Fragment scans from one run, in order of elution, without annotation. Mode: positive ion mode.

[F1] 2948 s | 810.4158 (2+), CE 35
666.1393:15 680.0941:50 681.0839:12 722.6734:13 736.5991:100 737.5618:22 788.5777:11 801.9457:30 1164.4487:20 1165.5554:12

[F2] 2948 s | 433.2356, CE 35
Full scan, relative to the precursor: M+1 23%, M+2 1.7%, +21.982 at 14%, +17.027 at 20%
243.2768:12 261.1647:31 317.2950:6 335.2795:69 415.1035:100

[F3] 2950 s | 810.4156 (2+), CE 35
665.8388:7 680.0836:49 680.8938:8 722.6646:12 736.6136:100 737.5664:22 788.0378:17 801.8154:25 1164.4612:21 1165.5200:13

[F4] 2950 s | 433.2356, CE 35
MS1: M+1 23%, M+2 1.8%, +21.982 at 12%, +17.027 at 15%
243.2638:11 261.1899:31 317.3522:5 335.3022:56 415.1230:100

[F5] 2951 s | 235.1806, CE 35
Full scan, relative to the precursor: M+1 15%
86.0792:100 87.0739:7

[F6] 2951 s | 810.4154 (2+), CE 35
679.8005:44 680.4960:46 723.1426:14 736.3635:100 737.0388:89 788.5617:18 801.7790:44 1065.4072:13 1164.5126:33 1165.5027:21

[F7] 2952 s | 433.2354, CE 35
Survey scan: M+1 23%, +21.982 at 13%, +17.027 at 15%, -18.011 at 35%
243.2269:9 261.2518:28 335.3605:51 415.1710:100

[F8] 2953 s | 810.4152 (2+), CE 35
680.0208:47 681.0018:10 736.6035:100 737.5558:15 787.8877:10 788.7254:8 801.7409:13 1065.5094:8 1164.5066:19 1165.5266:11

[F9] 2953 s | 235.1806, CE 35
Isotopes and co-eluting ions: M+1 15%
85.9980:100 87.0544:5

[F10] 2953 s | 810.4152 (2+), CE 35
666.1483:11 680.0604:45 681.0453:10 722.6045:11 736.5671:100 737.4312:16 788.5242:9 802.0201:27 1164.5085:18 1165.4299:10

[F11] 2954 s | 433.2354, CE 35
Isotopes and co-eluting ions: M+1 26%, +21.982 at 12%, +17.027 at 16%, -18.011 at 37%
243.2920:10 261.1951:29 317.2959:5 335.2963:49 415.1157:100

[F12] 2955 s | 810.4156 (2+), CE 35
666.5705:9 679.8220:26 680.6132:26 736.5506:100 737.5338:22 788.6268:12 801.9496:11 1065.4431:9 1164.4744:17 1165.5048:12

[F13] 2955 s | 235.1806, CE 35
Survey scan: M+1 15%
86.0596:100 87.1478:7

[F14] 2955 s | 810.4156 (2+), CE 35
666.0505:12 679.8611:34 680.6519:28 722.6006:13 736.5634:100 737.5181:22 788.5229:14 801.9459:33 1164.3992:18 1165.5588:10

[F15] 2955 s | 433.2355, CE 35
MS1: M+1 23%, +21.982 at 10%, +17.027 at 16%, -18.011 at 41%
243.3007:10 261.3174:29 317.2915:5 335.3048:46 415.1208:100

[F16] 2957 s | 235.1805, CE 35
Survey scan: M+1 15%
86.0587:100 87.1469:5

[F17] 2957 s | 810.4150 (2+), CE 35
666.0939:14 679.8254:27 680.4954:32 722.3612:9 736.5984:100 737.5794:19 788.5715:11 801.8016:24 1164.4033:19 1165.4285:13

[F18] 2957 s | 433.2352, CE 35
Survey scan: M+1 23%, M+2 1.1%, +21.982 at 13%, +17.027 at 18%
243.2141:10 261.2082:27 317.2824:4 335.2680:46 415.1628:100

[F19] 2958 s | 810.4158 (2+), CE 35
680.0719:85 681.1017:23 722.5958:23 736.3157:93 737.0383:100 787.8436:20 788.5856:17 801.7812:24 1164.4214:34 1165.5079:21

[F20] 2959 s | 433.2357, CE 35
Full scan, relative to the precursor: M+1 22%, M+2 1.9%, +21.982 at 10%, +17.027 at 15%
243.2917:10 261.1853:24 335.2876:39 415.1151:100

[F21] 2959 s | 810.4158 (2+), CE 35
666.1585:22 680.1254:69 680.9893:14 722.6649:18 736.3193:59 737.0568:100 788.2032:18 802.0159:74 1164.4028:25 1165.5219:22

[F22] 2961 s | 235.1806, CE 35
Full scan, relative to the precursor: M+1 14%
86.0710:100 87.0622:6

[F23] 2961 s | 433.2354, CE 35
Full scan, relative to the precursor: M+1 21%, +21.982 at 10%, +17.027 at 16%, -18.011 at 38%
243.2155:10 261.2346:24 335.2546:38 415.0573:100

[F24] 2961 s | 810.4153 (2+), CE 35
666.5513:10 679.8277:22 680.5178:33 723.0942:10 736.8428:100 788.2292:15 801.7764:26 802.4767:25 1164.5007:17 1165.5322:15

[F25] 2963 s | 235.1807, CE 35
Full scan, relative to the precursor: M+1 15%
86.0728:100 87.0289:6

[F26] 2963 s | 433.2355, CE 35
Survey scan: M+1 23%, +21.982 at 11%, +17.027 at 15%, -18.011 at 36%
261.2142:25 335.2758:39 415.0856:100

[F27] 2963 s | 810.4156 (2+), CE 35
680.1401:60 681.0031:15 723.1093:17 736.3458:42 737.0474:100 788.3945:15 801.8545:37 802.5283:30 1164.4868:18 1165.4329:21

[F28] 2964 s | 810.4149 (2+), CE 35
666.0580:13 679.8124:30 680.5092:28 722.6723:12 736.6194:100 737.5654:16 788.1381:17 802.0809:15 1164.3960:18 1165.4731:14

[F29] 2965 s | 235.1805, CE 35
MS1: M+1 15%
86.0543:100 87.0857:6

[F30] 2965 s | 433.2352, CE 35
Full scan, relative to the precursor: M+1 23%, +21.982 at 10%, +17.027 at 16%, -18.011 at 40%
243.2287:10 261.2414:22 335.3480:37 415.0931:100

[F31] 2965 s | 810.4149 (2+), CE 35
666.3674:18 679.7933:14 680.4894:51 722.8388:14 736.2953:18 737.0311:100 788.4373:18 802.2328:49 1164.4663:11 1165.4531:22

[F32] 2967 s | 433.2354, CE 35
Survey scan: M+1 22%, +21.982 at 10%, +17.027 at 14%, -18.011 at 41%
243.2498:11 261.2409:25 335.2644:36 415.1035:100

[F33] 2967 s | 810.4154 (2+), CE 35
666.0749:21 679.8171:39 680.5187:51 722.6788:19 736.3083:68 737.0534:100 788.1954:24 802.0444:83 1164.4897:27 1165.4803:22

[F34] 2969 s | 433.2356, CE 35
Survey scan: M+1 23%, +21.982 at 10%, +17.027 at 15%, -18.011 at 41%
243.2671:10 261.2182:24 335.2808:39 415.0632:100

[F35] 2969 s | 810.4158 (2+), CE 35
666.5711:15 680.2119:53 680.9778:16 723.1035:14 736.8032:100 737.5508:26 788.3445:15 802.3325:55 1164.6213:15 1165.4546:18

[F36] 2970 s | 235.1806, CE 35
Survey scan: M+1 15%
86.0380:100 87.0278:5

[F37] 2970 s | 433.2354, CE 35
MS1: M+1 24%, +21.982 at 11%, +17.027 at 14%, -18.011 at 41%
243.2730:10 261.2323:22 335.3108:36 415.1234:100

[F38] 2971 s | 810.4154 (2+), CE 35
679.8307:28 680.5659:48 723.0327:15 736.7353:100 737.5472:23 788.4558:18 801.8470:36 802.6081:37 1164.5441:17 1165.4812:18

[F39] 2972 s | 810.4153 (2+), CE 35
679.8882:31 680.6542:30 723.0825:8 736.5439:100 737.5424:18 787.8315:10 801.8931:15 1065.4238:8 1164.4214:18 1165.4851:11

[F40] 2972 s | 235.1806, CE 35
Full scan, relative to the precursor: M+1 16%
86.0522:100 87.0624:6

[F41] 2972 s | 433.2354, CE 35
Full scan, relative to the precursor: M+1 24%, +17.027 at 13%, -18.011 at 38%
243.2414:10 261.2489:22 335.2618:37 415.0452:100

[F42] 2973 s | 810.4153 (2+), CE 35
666.5214:14 680.1853:57 681.0175:19 722.7873:13 736.7704:100 737.4720:45 788.5777:19 802.3432:68 1165.4646:25 1222.5956:13

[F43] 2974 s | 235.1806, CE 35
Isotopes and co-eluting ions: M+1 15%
86.0594:100 87.1093:7

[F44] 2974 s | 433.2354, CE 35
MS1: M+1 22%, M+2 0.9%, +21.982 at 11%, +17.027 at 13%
243.2096:10 261.2422:25 335.2663:37 415.0879:100

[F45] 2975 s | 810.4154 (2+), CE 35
679.8687:24 680.4993:36 723.1107:10 736.6694:100 737.4943:15 788.1828:15 801.8336:32 802.5118:20 1164.4753:18 1165.4855:15

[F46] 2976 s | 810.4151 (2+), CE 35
666.1075:22 680.0465:72 722.6009:19 736.2913:86 737.1266:100 787.8121:15 801.7057:20 1065.4073:14 1164.4347:30 1165.4287:19

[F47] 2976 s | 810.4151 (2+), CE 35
665.8484:13 679.9014:49 680.5300:40 722.5987:20 736.3779:91 737.0846:100 788.0800:21 801.7576:31 1164.4598:30 1165.4658:17

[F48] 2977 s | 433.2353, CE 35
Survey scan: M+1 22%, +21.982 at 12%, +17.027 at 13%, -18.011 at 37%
243.2251:10 261.2068:28 335.2995:44 415.1244:100

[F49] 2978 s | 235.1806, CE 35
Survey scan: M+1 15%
86.0469:100 87.1062:7

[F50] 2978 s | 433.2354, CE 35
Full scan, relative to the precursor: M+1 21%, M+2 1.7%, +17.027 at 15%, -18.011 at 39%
261.1979:23 335.2510:39 415.1186:100

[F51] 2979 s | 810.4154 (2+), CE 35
666.1837:17 680.1891:53 680.9485:17 722.9203:22 736.7567:100 737.5466:33 788.5643:23 802.3690:61 1164.4564:12 1165.4474:24

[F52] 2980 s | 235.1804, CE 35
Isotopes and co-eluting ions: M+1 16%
86.0506:100 87.1284:6

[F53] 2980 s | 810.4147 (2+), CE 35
666.0818:13 679.7841:26 680.5856:28 722.6161:13 736.5760:100 737.5688:18 788.5012:11 802.0349:24 1164.4675:19 1165.4838:14

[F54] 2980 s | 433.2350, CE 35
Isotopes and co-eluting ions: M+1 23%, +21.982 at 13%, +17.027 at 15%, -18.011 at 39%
243.2821:9 261.2375:23 317.3545:4 335.3459:42 415.1375:100

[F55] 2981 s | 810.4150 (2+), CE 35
666.0812:22 679.8094:51 680.6547:45 736.3710:100 737.2147:92 788.5328:18 802.0770:22 1065.4695:13 1164.4537:30 1165.5109:19

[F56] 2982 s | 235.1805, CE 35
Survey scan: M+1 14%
86.0750:100 87.0909:6

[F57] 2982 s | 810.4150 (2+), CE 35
680.0722:45 681.0798:11 722.6645:10 736.6192:100 737.6684:20 788.1319:15 801.7927:23 1164.4342:17 1165.4585:11 1221.5042:7

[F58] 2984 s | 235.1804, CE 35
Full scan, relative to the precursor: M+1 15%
86.0523:100 87.0424:7

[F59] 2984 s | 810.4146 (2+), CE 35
679.8437:44 680.6750:47 723.1669:15 736.3730:95 737.1032:100 788.1080:26 801.8214:35 1065.4363:14 1164.4335:27 1165.4814:18

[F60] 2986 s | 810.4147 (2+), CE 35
665.8585:13 679.8298:43 680.4811:49 722.4057:14 736.3397:100 737.0634:98 788.0468:27 801.7740:42 1164.4790:33 1165.4719:16

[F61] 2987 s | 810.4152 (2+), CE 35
666.1102:23 680.0632:78 681.0372:20 722.4193:16 736.3491:100 737.0544:88 787.8245:17 801.6502:22 1164.4910:28 1165.5668:20

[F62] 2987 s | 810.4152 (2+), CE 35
666.4893:10 679.8639:31 680.5427:28 722.7383:15 736.6295:100 737.5837:17 788.0647:15 801.7767:24 1164.4402:22 1165.4862:11

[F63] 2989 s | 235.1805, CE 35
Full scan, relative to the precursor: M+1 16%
86.0317:100 87.0743:4

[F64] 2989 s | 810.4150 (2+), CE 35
666.0473:11 679.8085:27 680.5377:31 722.6667:12 736.6278:100 737.5250:17 788.0838:16 801.9175:28 1164.4509:19 1165.5134:13

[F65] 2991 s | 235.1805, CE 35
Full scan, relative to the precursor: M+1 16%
86.0145:100 87.1380:6

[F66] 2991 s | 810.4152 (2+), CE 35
666.0655:12 679.8311:25 680.5517:30 722.5791:14 736.5372:100 737.5228:20 787.8910:10 801.8370:25 1164.4224:15 1165.4845:12

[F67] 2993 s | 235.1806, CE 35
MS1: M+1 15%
86.0555:100 87.0951:6

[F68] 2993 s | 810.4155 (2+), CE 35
679.8490:45 680.5469:45 722.6785:21 736.3979:92 737.0881:100 787.8214:14 788.6039:15 801.8123:42 1164.4305:32 1165.4685:18

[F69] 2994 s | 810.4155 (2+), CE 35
679.7897:45 680.4938:48 722.5771:17 736.2662:83 737.1136:100 788.4993:16 801.8400:27 1065.4351:14 1164.3621:27 1165.4520:19

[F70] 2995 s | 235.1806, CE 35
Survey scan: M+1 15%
86.0609:100 87.1381:6

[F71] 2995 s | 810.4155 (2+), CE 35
666.0736:19 679.8723:53 680.5508:43 723.0349:15 736.2775:89 737.0385:100 788.5695:18 801.7465:43 1164.4858:31 1165.5002:19

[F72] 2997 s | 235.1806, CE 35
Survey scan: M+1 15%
86.0681:100 87.1009:5

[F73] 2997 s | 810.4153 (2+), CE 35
680.0783:49 681.0206:10 723.1216:8 736.5941:100 737.4992:21 787.8599:8 788.6046:13 801.7840:27 1164.4479:18 1165.4686:12

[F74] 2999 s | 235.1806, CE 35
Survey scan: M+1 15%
86.0693:100 87.1196:6

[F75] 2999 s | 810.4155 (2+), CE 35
666.0562:11 680.0584:46 681.0678:11 736.6497:100 737.5749:17 788.1164:13 802.0015:27 1065.4813:8 1164.4998:18 1165.4534:12

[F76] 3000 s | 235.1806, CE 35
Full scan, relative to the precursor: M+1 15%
86.0553:100 87.0973:6

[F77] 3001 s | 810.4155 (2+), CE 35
666.0336:12 679.8562:30 680.5706:28 722.6570:13 736.5692:100 737.4876:20 788.1406:16 802.0529:30 1164.4531:21 1165.4966:12

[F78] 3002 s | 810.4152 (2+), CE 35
679.8536:52 680.4539:33 681.1092:16 723.1829:16 736.3786:100 737.0510:84 788.0791:25 801.7230:18 1164.4469:31 1165.5432:19

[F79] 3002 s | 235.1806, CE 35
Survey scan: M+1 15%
86.0644:100 87.0795:7

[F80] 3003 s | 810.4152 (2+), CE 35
665.8686:14 679.8049:43 680.4595:44 736.4089:84 737.1617:100 788.0734:20 801.8109:44 1065.4159:14 1164.4709:26 1165.4954:18

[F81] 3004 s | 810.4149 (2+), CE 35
666.1006:19 679.8140:43 680.5018:46 722.3420:13 736.2813:78 737.0806:100 787.8370:16 802.0757:22 1164.4165:26 1165.4374:19

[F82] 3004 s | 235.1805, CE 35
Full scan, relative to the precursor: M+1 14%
86.0521:100 87.0787:6

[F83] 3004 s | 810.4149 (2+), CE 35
666.0294:21 680.0677:80 722.6414:17 736.3072:100 736.9137:76 737.5682:32 788.1144:26 801.9175:54 1164.4583:31 1165.4521:19

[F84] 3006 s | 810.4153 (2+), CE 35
666.1062:24 679.8301:49 680.4601:45 722.6093:20 736.3462:90 737.0571:100 788.0740:28 801.7744:25 1164.5232:29 1165.4343:15

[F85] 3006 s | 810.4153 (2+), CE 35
665.8806:15 680.0571:77 681.0433:18 723.0983:16 736.3343:86 737.0153:100 788.1215:31 801.9480:49 1164.4946:33 1165.5010:19

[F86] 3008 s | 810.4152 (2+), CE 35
666.1456:12 679.8956:32 680.5402:24 722.8035:13 736.6350:100 737.6453:18 788.6017:9 802.0027:24 1164.5077:17 1165.5574:10

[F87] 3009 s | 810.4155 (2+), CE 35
666.0712:12 679.8080:28 680.5036:30 723.1109:10 736.6302:100 737.4276:11 788.5696:10 801.7418:13 1164.5181:19 1165.5070:13

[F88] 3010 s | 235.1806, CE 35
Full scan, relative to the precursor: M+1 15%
86.0794:100 87.0487:6

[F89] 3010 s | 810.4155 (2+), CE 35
666.0571:21 679.8221:48 680.5772:40 722.5789:18 736.3270:100 737.0721:76 788.0199:17 801.9803:52 1164.4988:31 1165.4832:18

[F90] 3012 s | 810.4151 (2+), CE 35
666.1658:16 679.8781:23 680.5222:42 736.6882:100 737.4920:21 788.4991:16 801.8290:35 802.5118:26 1164.4634:18 1165.4951:16

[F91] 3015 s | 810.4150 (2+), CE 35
666.0568:25 680.0234:79 680.9813:15 736.3072:95 737.0520:100 788.0982:25 801.7245:24 1065.4375:14 1164.4158:31 1165.4553:21

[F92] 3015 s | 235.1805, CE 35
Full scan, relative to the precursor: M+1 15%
86.0395:100 87.0609:5

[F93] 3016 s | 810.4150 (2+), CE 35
666.5475:11 680.1406:51 722.7287:15 736.6727:100 737.5063:18 788.2199:15 801.8645:33 802.5060:25 1164.4202:17 1165.4868:18

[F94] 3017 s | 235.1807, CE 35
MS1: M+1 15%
86.0728:100 87.1231:6

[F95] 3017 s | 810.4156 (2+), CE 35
666.1935:17 679.9529:26 680.6290:42 736.7128:100 737.5087:27 788.7075:18 801.8286:21 802.4956:42 1164.5327:17 1165.4990:21

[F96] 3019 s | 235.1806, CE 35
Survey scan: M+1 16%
86.0407:100 87.1286:6

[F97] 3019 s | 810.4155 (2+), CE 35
666.1777:22 680.1459:75 681.0347:15 736.3569:58 737.0608:100 788.2114:21 801.8410:54 802.5341:33 1164.5115:26 1165.5114:20

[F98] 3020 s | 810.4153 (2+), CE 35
666.0881:11 679.8424:28 680.5846:32 722.6214:11 736.5908:100 737.5750:15 787.8741:11 801.7265:12 1164.4763:19 1165.5020:12

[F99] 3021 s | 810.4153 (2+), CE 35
665.8759:9 680.0491:44 680.9792:10 736.5889:100 737.5552:22 788.5972:12 801.7393:21 1065.4814:8 1164.4849:17 1165.4508:12

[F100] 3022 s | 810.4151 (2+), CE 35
666.0913:23 680.0655:71 681.0495:20 722.6594:19 736.3380:100 737.0952:74 788.1520:19 801.8214:19 1164.4723:29 1165.4531:15

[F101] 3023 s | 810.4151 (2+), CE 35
665.8167:8 680.0645:53 722.6227:12 736.5565:100 737.5211:20 788.0782:16 801.7718:25 1164.4509:20 1165.4521:11 1221.4688:8

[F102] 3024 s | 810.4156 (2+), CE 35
666.0799:14 680.0517:49 681.0435:11 722.6442:15 736.5415:100 737.5241:21 788.0667:15 802.0746:11 1164.5042:19 1165.5428:12

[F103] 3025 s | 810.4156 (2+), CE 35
666.5330:14 679.9375:29 680.5725:36 723.1261:12 736.7226:100 737.5770:29 788.2440:15 802.1642:61 1164.4735:18 1165.4812:22

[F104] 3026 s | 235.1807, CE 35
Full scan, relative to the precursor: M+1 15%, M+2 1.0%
86.0445:100 87.1533:6

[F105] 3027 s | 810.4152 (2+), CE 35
666.2435:24 679.8403:54 680.4415:30 722.9494:19 736.4072:100 737.1133:91 787.8415:17 802.0626:17 1164.4443:31 1165.5543:20

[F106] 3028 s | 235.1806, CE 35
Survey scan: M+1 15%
86.0426:100 87.1235:6

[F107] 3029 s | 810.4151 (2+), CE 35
666.0722:21 679.8307:48 680.6243:49 722.6607:24 736.3849:100 737.0507:90 788.0385:24 802.0942:16 1164.4543:33 1165.5060:21

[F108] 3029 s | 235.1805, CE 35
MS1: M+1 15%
86.0463:100 87.1067:5

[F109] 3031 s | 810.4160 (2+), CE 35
666.1154:13 679.8226:26 680.4944:29 736.6171:100 737.6024:17 788.1006:16 801.7851:12 1164.4296:18 1165.5126:10 1221.4395:8

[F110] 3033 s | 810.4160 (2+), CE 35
666.1050:16 679.8073:31 680.4083:24 681.0948:10 736.5424:100 737.5192:22 788.0995:15 801.7309:13 1164.4128:21 1165.4977:12

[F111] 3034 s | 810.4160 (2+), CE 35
680.0396:52 681.0293:9 722.5535:12 736.5364:100 737.5522:19 788.1214:15 801.6728:13 1065.4658:8 1164.4109:19 1165.4950:13

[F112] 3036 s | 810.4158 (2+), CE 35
679.8876:56 680.5435:47 722.6219:22 736.3511:100 737.0782:87 788.1125:24 801.9321:22 1164.4713:28 1165.4312:17 1221.6082:14

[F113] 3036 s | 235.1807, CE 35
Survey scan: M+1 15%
86.0880:100 87.0946:51 166.0348:7

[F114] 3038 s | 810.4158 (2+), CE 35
666.1260:15 680.0211:55 681.0220:13 722.6310:14 736.5762:100 737.4958:22 787.8472:11 801.8005:12 1164.4539:21 1165.5203:14

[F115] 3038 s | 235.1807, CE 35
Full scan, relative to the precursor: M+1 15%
86.0507:100 87.0621:53 166.1466:8

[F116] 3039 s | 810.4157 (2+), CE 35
679.7997:41 680.6288:54 723.1409:13 736.3950:100 737.0516:85 788.0626:24 801.7331:23 1164.4736:31 1165.5237:18 1221.4956:13

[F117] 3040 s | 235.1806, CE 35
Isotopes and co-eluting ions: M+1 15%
85.9994:100 87.0355:53 166.1460:7

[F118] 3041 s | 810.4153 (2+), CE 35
666.1238:13 679.8643:34 680.5545:28 722.6779:13 736.5479:100 737.5115:21 788.0955:16 801.8290:13 1164.4578:20 1165.4697:12

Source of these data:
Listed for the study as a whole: Jatropha curcas, blank sample
Acquired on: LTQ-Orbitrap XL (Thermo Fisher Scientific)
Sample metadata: isolate: KDRI2022_SE15_JC0002; tissue: fruit; dev stage: stage 2; organism: Jatropha curcas
Study: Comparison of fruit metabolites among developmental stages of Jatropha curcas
